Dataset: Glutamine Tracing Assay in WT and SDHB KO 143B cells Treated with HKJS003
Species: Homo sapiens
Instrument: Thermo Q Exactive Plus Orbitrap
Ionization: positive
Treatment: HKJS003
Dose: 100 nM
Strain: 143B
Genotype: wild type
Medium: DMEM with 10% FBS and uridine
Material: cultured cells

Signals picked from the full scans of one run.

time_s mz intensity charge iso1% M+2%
121 830.570 5.9e5 1 47 -
122 784.585 4.6e6 1 49 -
122 782.570 3.4e6 1 48 -
122 768.589 3.2e6 1 50 -
122 792.590 1.7e6 1 56 -
122 536.166 1.1e6 1 51 28
122 780.554 9.7e5 1 53 -
122 766.575 9.2e5 1 46 -
124 760.585 1.9e7 1 46 18
124 786.601 1.2e7 1 50 23
124 732.555 1.2e7 1 44 19
124 758.570 9.8e6 1 47 -
124 718.575 3.9e6 1 39 -
124 393.286 3.6e6 1 24 -
124 744.591 2.7e6 1 44 -
124 706.539 2.3e6 1 42 18
124 376.260 1.7e6 1 21 6
124 746.570 1.5e6 1 46 19
124 770.604 1.5e6 1 47 -
124 730.539 1.5e6 1 47 -
124 704.524 1.4e6 1 47 -
124 796.620 1.4e6 1 56 24
124 772.585 1.2e6 1 48 -
124 610.185 1.1e6 1 57 38
124 756.555 1.1e6 1 47 -
124 354.091 1.0e6 1 20 -
124 84.509 9.1e5 1 8 -
124 184.074 6.4e5 - - -
124 774.599 6.4e5 1 47 15
124 684.204 6.1e5 1 63 45
124 718.539 5.7e5 1 46 -
124 81.395 5.7e5 - - -
125 746.606 4.8e6 1 51 16
125 764.598 9.2e5 1 39 60
125 692.559 8.7e5 1 41 14
125 716.560 7.3e5 1 43 -
125 678.507 6.8e5 1 36 14
125 736.568 6.2e5 1 38 78
125 87.400 5.9e5 - - -
127 772.621 1.5e6 1 46 -
128 431.095 1.2e6 1 23 -
128 701.560 5.7e5 1 36 -
132 703.575 3.0e6 1 43 16
132 331.205 2.1e6 1 18 4
134 269.165 9.2e5 1 17 -
134 774.636 6.1e5 1 52 17
134 272.132 5.7e5 - - -
135 335.106 2.0e7 1 18 4
135 160.043 2.0e7 1 7 5
135 380.164 1.5e7 1 19 4
135 176.071 1.1e7 1 11 -
135 114.038 1.7e6 - - -
135 524.372 1.3e6 1 27 11
135 357.088 9.5e5 1 17 -
135 221.154 9.2e5 1 14 -
135 352.133 7.4e5 1 17 -
137 522.356 1.8e6 1 37 -
138 74.097 6.3e6 - - -
138 496.340 2.4e6 1 26 8
140 482.361 1.1e6 1 24 8
141 273.091 3.7e6 1 21 2
141 309.127 1.7e6 1 16 -
143 300.290 1.6e6 1 19 -
143 282.279 7.3e5 1 18 -
144 226.180 7.0e5 1 12 -
145 343.296 1.5e6 1 19 -
151 176.074 9.5e5 - - -
153 568.298 1.1e7 1 40 8
153 239.149 9.1e5 1 12 -
154 195.123 6.3e5 1 9 -
159 171.113 1.8e6 - - -
160 118.087 7.2e6 - - -
160 88.076 3.2e6 - - -
160 114.092 7.8e5 1 9 -
161 74.097 6.8e6 - - -
163 104.107 8.4e5 - - -
164 160.076 9.6e6 1 11 1
167 246.076 6.0e5 1 16 -
180 88.076 3.1e6 - - -
183 136.062 8.0e5 - - -
185 298.097 3.3e6 1 10 9
186 74.097 6.2e6 - - -
188 181.108 6.0e5 1 11 -
189 174.055 1.3e6 1 10 -
189 104.107 1.2e6 - - -
192 79.022 5.6e6 - - -
193 279.091 7.0e5 1 13 -
195 74.097 6.4e6 - - -
195 124.059 7.3e5 - - -
198 79.022 7.8e6 1 2 5
199 123.056 1.5e7 - - -
199 136.062 6.3e5 - - -
202 88.076 3.1e6 - - -
205 167.093 1.4e7 1 8 -
205 114.067 7.3e5 - - -
206 148.043 6.6e5 1 5 5
209 178.123 1.3e7 1 12 -
209 263.096 7.4e5 1 13 5
211 74.097 6.1e6 - - -
211 456.126 1.5e6 1 21 -
214 131.163 6.0e5 - - -
215 136.062 6.1e5 - - -
218 113.108 5.6e5 - - -
222 88.076 2.9e6 - - -
222 121.040 7.8e5 1 6 -
227 131.163 6.9e5 - - -
230 74.097 6.1e6 - - -
231 271.075 3.1e6 1 11 4
233 170.081 4.9e7 1 9 1
233 152.071 6.3e6 1 9 -
233 134.060 1.2e6 1 8 -
237 168.066 1.1e6 - - -
237 150.055 1.1e6 1 9 -
240 114.067 6.8e5 - - -
241 88.076 3.1e6 - - -
241 136.062 5.9e5 - - -
246 234.161 3.9e6 1 12 -
247 232.154 4.8e6 1 14 1
247 88.076 3.0e6 - - -
247 236.168 1.4e6 - - -
247 131.163 6.9e5 - - -
247 83.061 5.7e5 - - -
249 74.097 6.2e6 - - -
254 335.106 6.7e5 1 19 5
256 268.104 8.0e5 1 10 8
262 222.116 5.7e6 1 9 -
263 372.243 6.4e5 - - -
265 244.098 7.3e5 1 11 4
267 114.067 6.9e5 - - -
269 74.097 6.1e6 - - -
270 220.118 1.0e8 1 10 1
270 242.100 1.3e7 1 10 1
270 202.108 3.2e6 1 10 -
270 171.113 1.7e6 - - -
270 184.097 1.3e6 1 10 -
270 86.097 8.8e5 - - -
270 90.055 6.9e5 - - -
270 461.211 5.9e5 1 18 -
275 114.067 4.6e6 - - -
275 170.081 1.9e6 1 9 -
276 136.062 2.0e6 1 6 8
280 198.087 2.8e6 1 9 -
282 115.070 1.9e6 - - -
282 113.108 6.0e5 - - -
283 353.117 9.0e5 - - -
285 88.076 3.3e6 - - -
285 104.107 2.7e6 - - -
285 136.048 1.3e6 1 7 5
285 227.125 1.2e6 - - -
286 114.067 5.1e7 1 5 -
286 144.081 8.0e5 - - -
288 74.097 6.9e6 - - -
288 115.064 5.8e5 - - -
289 118.065 2.7e6 - - -
289 218.139 1.9e6 1 11 -
289 137.046 1.0e6 - - -
289 107.050 8.9e5 - - -
290 103.055 6.4e6 - - -
290 166.078 8.9e5 - - -
290 120.076 7.3e5 - - -
292 88.076 3.2e6 - - -
292 86.061 7.2e5 - - -
293 166.086 1.9e8 1 10 -
293 171.113 2.4e6 - - -
293 190.086 1.7e6 1 10 -
293 149.060 1.7e6 1 12 -
293 107.050 1.3e6 1 9 -
293 207.113 1.1e6 1 21 -
293 167.084 9.1e5 1 8 -
293 91.055 7.5e5 - - -
295 120.081 1.3e8 1 0 -
295 121.084 1.1e7 1 5 -
295 144.081 3.9e6 1 11 8
295 234.077 3.9e6 1 8 6
295 118.066 3.6e6 1 10 8
295 131.049 1.3e6 1 14 -
295 250.051 1.0e6 1 11 10
295 104.058 7.1e5 - - -
298 210.050 9.0e5 1 12 -
298 139.098 9.0e5 - - -
298 213.099 7.6e5 - - -
299 74.097 6.8e6 - - -
299 171.113 2.5e6 - - -
299 158.118 6.3e5 1 9 -
300 104.107 5.5e6 - - -
300 144.982 1.2e6 - - -
302 118.087 7.7e6 - - -
302 88.076 3.7e6 - - -
303 141.066 8.9e5 1 9 -
305 139.098 1.9e6 1 7 -
308 74.097 6.5e6 - - -
312 86.097 1.7e6 - - -
312 113.048 6.7e5 1 6 -
315 112.051 3.7e6 1 4 1
318 87.094 1.3e6 1 10 -
318 87.100 1.3e6 - - -
318 136.062 6.4e5 - - -
319 86.097 2.8e7 1 5 -
321 209.092 1.4e6 1 11 -
321 228.098 8.4e5 1 11 -
323 86.097 3.8e7 1 4 -
323 173.129 1.1e6 - - -
325 86.097 4.1e7 - - -
325 176.066 6.4e5 - - -
326 221.092 8.4e5 - - -
326 134.106 5.9e5 - - -
329 168.077 7.6e5 1 8 -
331 74.097 6.6e6 - - -
332 152.057 7.2e5 - - -
332 101.108 6.3e5 1 8 -
333 168.090 4.8e6 1 1 1
333 136.064 2.2e6 - - -
333 89.055 1.2e6 - - -
333 124.087 1.1e6 - - -
335 226.108 1.0e7 1 3 -
335 248.090 5.9e6 1 3 -
335 264.064 8.1e5 - - -
336 190.074 8.8e5 - - -
336 152.057 8.3e5 - - -
336 208.085 5.7e5 - - -
339 204.123 2.3e7 1 10 5
341 132.097 1.1e6 - - -
341 123.056 8.7e5 1 8 -
341 130.087 6.8e5 - - -
341 86.094 5.7e5 - - -
342 141.066 1.7e6 1 7 -
342 137.046 9.0e5 - - -
342 291.070 7.4e5 1 12 26
343 132.102 1.3e8 1 6 1
343 86.097 6.9e7 1 6 1
343 133.099 1.7e7 1 7 -
343 87.094 9.3e6 1 5 -
343 133.105 8.9e6 1 3 -
345 123.056 9.4e5 - - -
345 90.092 7.1e5 - - -
346 119.090 4.8e6 1 2 -
346 118.082 6.6e5 - - -
349 118.087 8.7e7 1 6 -
349 104.053 5.7e6 1 5 4
349 151.062 3.5e6 1 6 5
349 102.055 9.4e5 - - -
351 150.058 5.9e7 1 0 5
351 133.032 1.9e7 1 5 5
351 133.106 3.9e6 - - -
351 151.055 8.4e5 - - -
351 249.061 6.8e5 1 14 -
352 188.071 2.0e7 1 12 1
352 205.097 1.8e7 1 12 1
352 74.097 8.2e6 - - -
352 88.076 3.5e6 - - -
352 146.060 9.5e5 1 16 -
352 250.051 7.7e5 1 10 -
352 227.079 7.0e5 1 12 -
352 87.027 6.0e5 - - -
353 218.080 1.0e6 - - -
355 196.098 1.8e6 1 4 27
355 146.165 7.6e5 - - -
355 83.061 5.6e5 - - -
356 131.163 1.1e6 - - -
356 114.067 8.6e5 1 5 -
362 74.097 8.9e6 - - -
362 139.050 5.0e6 1 7 -
366 74.097 9.2e6 1 5 -
366 146.165 8.8e5 - - -
369 88.076 3.6e6 - - -
369 266.075 9.4e5 1 11 -
371 112.051 1.6e6 1 4 2
371 282.120 8.4e5 1 15 -
371 244.093 6.5e5 1 10 -
372 146.165 9.0e5 - - -
374 128.954 6.8e5 - - -
375 74.097 1.0e7 - - -
378 123.041 8.2e5 1 5 -
379 74.097 1.1e7 - - -
381 88.076 3.4e6 - - -
381 72.081 2.7e6 - - -
381 194.048 5.8e5 1 7 -
384 130.086 7.9e5 - - -
385 146.165 9.6e5 - - -
385 111.092 6.4e5 - - -
387 104.071 1.6e6 1 5 -
387 203.139 8.9e5 1 10 29
388 74.097 1.0e7 - - -
390 72.081 2.5e7 1 0 -
390 119.084 3.4e6 1 7 11
390 130.086 1.5e6 1 8 -
390 244.079 5.8e5 1 12 -
391 159.113 6.2e5 1 13 -
392 118.087 8.0e7 1 0 -
392 72.081 2.8e7 1 0 -
392 119.090 4.5e6 1 2 8
392 73.078 1.5e6 - - -
392 73.085 1.4e6 - - -
392 162.050 9.6e5 - - -
394 119.084 3.6e6 1 7 10
394 86.097 1.4e6 - - -
395 113.108 1.8e6 - - -
398 306.081 8.2e5 1 11 -
401 119.081 1.2e6 - - -
401 90.092 7.5e5 - - -
401 136.062 6.3e5 - - -
404 113.108 1.5e6 - - -
404 120.078 1.3e6 - - -
407 117.068 6.6e6 1 7 7
407 75.076 2.6e6 - - -
408 116.071 1.0e8 1 0 1
408 121.088 3.9e7 1 0 1
408 122.085 2.8e7 - - -
408 117.074 5.7e6 1 15 8
408 70.066 4.9e6 1 7 4
408 74.079 3.1e6 - - -
408 120.084 1.8e6 - - -
408 119.049 1.6e6 - - -
410 83.061 5.5e5 - - -
411 74.097 1.3e7 - - -
411 88.076 3.8e6 - - -
412 182.081 4.2e7 1 10 1
412 136.076 1.1e7 1 9 -
412 165.055 1.0e7 1 10 1
412 123.044 4.2e6 1 8 -
412 234.077 2.9e6 - - -
412 119.049 2.2e6 1 8 -
412 147.044 2.2e6 1 9 -
412 226.045 2.0e6 - - -
412 91.055 1.4e6 1 8 -
412 146.165 1.2e6 - - -
412 95.050 6.6e5 1 9 -
412 204.063 6.1e5 1 10 -
412 158.093 5.8e5 - - -
414 170.093 6.7e6 1 8 1
414 132.102 1.8e6 - - -
414 250.051 1.4e6 1 7 10
414 111.092 1.0e6 - - -
414 118.065 6.2e5 1 14 -
418 74.097 1.2e7 - - -
418 146.165 1.2e6 - - -
418 111.092 9.8e5 - - -
420 122.082 7.8e5 - - -
421 123.041 9.0e5 - - -
423 128.071 2.1e6 1 6 -
425 123.041 9.4e5 1 12 15
427 74.097 1.5e7 1 4 -
427 128.954 6.0e5 - - -
430 111.092 9.1e5 - - -
433 162.113 3.9e7 1 8 1
433 88.076 3.3e6 - - -
434 146.118 4.8e6 1 7 -
434 113.108 1.7e6 - - -
434 203.053 5.8e5 1 8 -
436 160.133 1.1e6 1 8 5
436 173.092 8.5e5 1 10 -
436 144.102 6.9e5 1 8 -
437 74.097 1.6e7 - - -
437 111.092 1.2e6 1 8 -
440 175.108 1.9e6 1 8 -
440 188.035 1.1e6 1 6 7
441 166.053 6.8e6 1 6 4
441 149.027 6.6e5 1 6 -
443 88.076 3.3e6 - - -
444 269.040 7.5e5 1 7 -
447 74.097 1.4e7 - - -
447 247.058 2.7e6 1 7 -
447 168.077 9.0e5 1 8 4
449 104.107 5.8e5 - - -
454 178.123 1.9e6 - - -
459 340.047 9.4e5 - - -
459 497.060 6.1e5 - - -
460 713.067 1.8e6 1 8 79
460 711.070 1.5e6 1 6 -
460 338.050 1.0e6 - - -
460 709.073 8.2e5 1 7 -
460 717.061 8.0e5 1 5 48
460 446.054 7.9e5 - - -
460 499.057 7.7e5 1 5 77
460 444.057 7.5e5 - - -
463 111.092 1.1e6 - - -
463 282.118 9.5e5 1 12 -
464 146.165 6.5e5 - - -
466 212.095 1.5e7 - - -
466 74.061 6.3e6 - - -
466 289.157 1.9e6 - - -
466 164.030 1.4e6 1 5 -
466 214.091 7.4e5 1 9 -
466 205.068 5.7e5 - - -
467 263.074 7.7e5 1 10 -
467 247.140 5.8e5 1 11 -
469 170.093 1.7e6 1 9 -
469 203.053 1.2e6 1 7 -
469 260.172 6.9e5 1 14 -
469 194.103 6.0e5 - - -
470 74.061 1.2e7 1 4 -
470 234.077 4.3e6 1 9 4
470 121.069 3.1e6 1 14 -
470 110.072 1.9e6 - - -
470 72.081 1.1e6 - - -
470 391.102 1.0e6 1 13 -
470 250.051 8.5e5 1 9 11
470 104.071 7.2e5 - - -
472 120.066 6.9e7 1 0 1
472 213.099 1.3e6 - - -
